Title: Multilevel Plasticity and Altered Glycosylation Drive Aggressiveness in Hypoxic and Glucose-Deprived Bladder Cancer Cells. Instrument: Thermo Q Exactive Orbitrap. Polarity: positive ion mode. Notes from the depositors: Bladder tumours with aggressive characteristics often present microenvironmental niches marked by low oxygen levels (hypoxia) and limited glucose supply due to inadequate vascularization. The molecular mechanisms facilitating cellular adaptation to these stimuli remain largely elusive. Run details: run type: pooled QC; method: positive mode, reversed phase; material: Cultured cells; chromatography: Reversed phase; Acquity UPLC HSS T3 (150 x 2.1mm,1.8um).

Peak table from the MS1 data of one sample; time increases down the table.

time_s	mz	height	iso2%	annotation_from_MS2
11	511.4715	5.1e5	-
11	497.4557	4.2e5	-
34	113.9663	3.4e5	-
37	146.1651	8.6e6	-	spermidine, C7H19N3 [M+H]+
37	129.1387	2.1e6	-
37	112.1124	1.3e6	-
39	110.0090	4.6e6	15
39	82.5377	4.0e6	-
39	128.0194	3.9e6	13
39	151.0351	2.7e6	15
39	123.0405	2.7e6	15
39	100.0248	1.3e6	-
39	82.0144	1.1e6	-
39	73.5325	9.8e5	-
39	94.0456	9.6e5	-
39	244.9465	6.6e5	-
39	111.0098	5.9e5	-
39	83.5365	5.6e5	-
39	129.0202	5.3e5	-
39	83.0381	5.2e5	-
39	255.9383	4.2e5	-
39	152.0359	3.5e5	-
39	124.0413	3.3e5	-
40	149.9527	7.2e5	-
40	151.9496	3.9e5	-
40	153.9484	3.2e5	-
41	188.1756	6.0e6	-	N1-Acetylspermidine, C9H21N3O [M+H]+
43	203.2229	4.5e6	-	Spermine, C10H26N4 [M+H]+
43	147.1127	2.4e6	-
43	130.0863	2.0e6	-
43	156.0767	5.9e5	-
43	272.9439	3.1e5	-
44	301.1406	3.0e6	5
44	217.0470	2.3e6	-
44	175.1189	2.2e6	-
44	241.0680	1.2e6	-
44	136.0732	8.0e5	-
44	157.0834	4.9e5	-
44	288.9217	4.7e5	-
44	239.1615	4.0e5	-
